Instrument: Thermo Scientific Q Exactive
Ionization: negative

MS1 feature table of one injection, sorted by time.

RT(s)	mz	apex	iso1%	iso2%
574	198.918	1.4e5	-	-
574	197.895	1.3e5	-	-
574	158.925	1.3e5	-	-
574	198.893	3.9e4	-	-
574	152.986	3.2e4	-	-
575	178.884	1.2e5	-	-
575	236.903	5.4e4	-	-
575	195.034	3.0e4	-	-
576	140.977	6.2e4	-	-
576	156.999	9.3e4	-	-
576	191.106	3.5e4	-	-
576	196.951	3.2e4	-	-
577	292.924	3.3e5	-	-
577	80.963	9.2e4	-	-
577	390.900	3.5e4	-	-
577	378.887	3.0e4	-	-
577	458.853	2.9e4	-	-
577	412.882	1.2e5	-	-
577	98.956	7.4e4	-	-
577	434.864	5.9e4	-	-
577	334.880	3.5e4	-	-
577	498.845	3.1e4	-	-
578	140.963	1.8e5	-	-
578	532.841	3.8e4	-	-
578	211.001	3.5e4	-	-
578	510.859	3.5e4	-	-
578	296.982	3.2e4	-	-
579	314.906	2.2e5	-	-
579	280.910	3.8e4	-	-
579	604.070	2.9e4	-	-
579	300.001	4.2e4	-	-
579	174.937	3.3e4	-	-
580	585.047	1.7e5	13	-
580	156.999	7.5e4	-	-
580	601.009	5.0e4	-	-
580	175.025	1.1e5	-	-
580	323.029	5.0e4	-	-
580	292.020	3.4e4	-	-
580	136.863	3.1e4	-	-
581	113.025	1.3e5	-	-
581	582.037	9.5e4	24	26
581	262.032	6.8e4	-	-
582	96.939	1.7e5	-	-
582	254.959	5.2e4	-	-
582	121.072	2.9e4	-	-
582	265.043	2.1e5	-	-
583	259.022	1.2e5	15	-
583	200.943	6.8e4	-	-
583	138.971	4.4e4	-	-
583	191.106	3.9e4	-	-
584	140.964	1.9e5	-	-
584	78.936	1.3e5	-	-
584	156.999	8.2e4	-	-
584	190.935	5.4e4	-	-
584	83.001	4.5e4	-	-
585	95.976	3.1e4	-	-
586	254.913	2.0e5	-	-
586	156.999	6.9e4	-	-
586	175.946	2.9e4	-	-
588	96.939	3.0e5	-	-
588	140.963	1.2e5	-	-
588	336.887	1.1e5	-	-
588	527.970	1.1e5	-	-
588	507.993	7.4e4	-	-
588	603.966	6.2e4	-	-
588	293.486	2.9e4	-	-
589	252.491	9.9e4	-	-
589	263.475	4.6e4	-	-
589	370.979	3.0e4	-	-
590	506.992	2.4e5	-	-
590	273.002	2.2e5	-	-
590	625.948	6.2e4	-	-
590	427.026	4.2e4	-	-
590	456.846	3.2e4	-	-
591	97.000	2.6e5	-	-
591	78.937	8.6e4	-	-
591	402.011	5.2e4	-	-
592	78.981	9.9e4	-	-
592	135.051	3.4e4	-	-
593	97.000	2.8e5	-	-
593	141.071	1.8e5	-	-
594	190.936	4.5e4	-	-
594	83.001	4.3e4	-	-
595	96.939	2.4e5	-	-
596	164.021	6.5e4	-	-
596	298.932	6.6e4	-	-
597	159.965	2.4e5	-	-
597	97.000	1.4e5	-	-
604	96.960	3.0e5	-	-
604	97.000	1.9e5	-	-
604	667.064	1.0e5	26	50
604	333.029	9.3e4	-	-
604	334.026	5.3e4	-	-
604	83.049	4.4e4	-	-
604	136.863	3.1e4	-	-
605	305.069	2.3e5	21	-
605	141.071	1.9e5	-	-
607	96.939	1.8e5	-	-
608	156.999	8.6e4	-	-
608	378.013	5.8e4	-	-
608	425.146	4.7e4	-	-
608	136.863	3.3e4	-	-
608	96.939	1.3e5	-	-
608	362.039	5.6e4	-	-
608	241.961	4.7e4	-	-
608	105.955	3.6e4	-	-
608	442.017	3.5e4	-	-
608	167.974	3.4e4	-	-
609	141.071	1.9e5	-	-
609	97.000	1.6e5	-	-
609	78.981	6.3e4	-	-
609	281.039	3.2e4	-	-
611	122.985	1.7e5	-	-
611	97.000	1.4e5	-	-
611	259.022	3.6e4	-	-
611	217.108	3.3e4	-	-
613	140.963	1.9e5	-	-
613	169.046	1.7e5	-	-
613	241.959	5.3e4	29	-
613	167.973	4.1e4	-	-
613	324.083	6.9e4	-	-
614	213.086	3.3e4	-	-
614	154.940	2.9e4	-	-
614	482.961	1.6e5	11	-
614	399.995	4.8e4	-	-
614	170.047	3.0e4	-	-
614	227.071	3.0e4	-	-
616	402.995	5.9e4	-	-
617	141.071	1.8e5	-	-
617	97.001	1.3e5	-	-
617	105.955	3.3e4	-	-
618	275.114	2.9e4	-	-
618	156.999	7.8e4	-	-
618	244.084	6.6e4	-	-
618	136.863	3.2e4	-	-
619	146.046	3.0e4	-	-
620	173.104	1.2e5	-	-
621	156.999	8.0e4	-	-
624	141.071	2.0e5	-	-
624	155.063	3.0e4	-	-
625	156.999	8.4e4	-	-
625	105.955	3.7e4	-	-
626	136.863	3.0e4	-	-
627	652.171	3.3e4	-	-
628	140.963	1.9e5	-	-
628	96.939	1.1e5	-	-
628	78.936	4.2e4	-	-
630	136.863	3.5e4	-	-
630	535.084	5.6e4	-	-
632	96.939	9.8e4	-	-
632	78.937	3.4e4	-	-
633	306.067	4.6e4	-	-
633	305.571	1.1e5	-	-
634	333.531	4.3e4	-	-
635	667.064	2.6e5	20	47
635	333.029	2.4e5	-	-
635	633.127	7.1e4	28	-
635	764.050	3.1e4	-	-
636	334.026	1.0e5	30	-
636	156.999	8.0e4	-	-
637	105.955	4.2e4	-	-
638	179.038	1.9e5	-	-
638	306.040	3.7e4	-	-
638	134.865	7.5e4	-	-
640	141.071	1.9e5	-	-
640	136.863	3.3e4	-	-
640	141.070	1.7e5	-	-
642	179.038	1.9e5	-	-
643	96.939	7.9e4	-	-
643	83.001	3.7e4	-	-
643	156.999	7.8e4	-	-
645	179.038	1.9e5	-	-
646	156.999	7.6e4	-	-
650	179.038	2.0e5	-	-
650	423.030	7.2e4	-	-
653	156.999	8.8e4	-	-
654	154.940	2.9e4	-	-
655	140.963	1.9e5	-	-
655	83.001	4.2e4	-	-
658	97.000	7.2e4	-	-
659	105.955	3.5e4	-	-
659	136.863	3.2e4	-	-
660	179.038	2.0e5	-	-
662	140.964	1.9e5	-	-
662	96.939	6.4e4	-	-
664	83.049	4.1e4	-	-
666	96.939	6.0e4	-	-
666	83.001	4.1e4	-	-
667	535.084	9.9e4	38	-
667	141.070	8.2e4	-	-
668	156.999	8.6e4	-	-
669	179.038	2.1e5	-	-
669	141.071	1.8e5	-	-
671	140.963	1.8e5	-	-
672	156.999	8.2e4	-	-
674	83.001	3.4e4	-	-
675	146.102	1.9e5	-	-
676	156.999	8.6e4	-	-
677	265.057	4.4e4	-	-
679	140.964	1.6e5	-	-
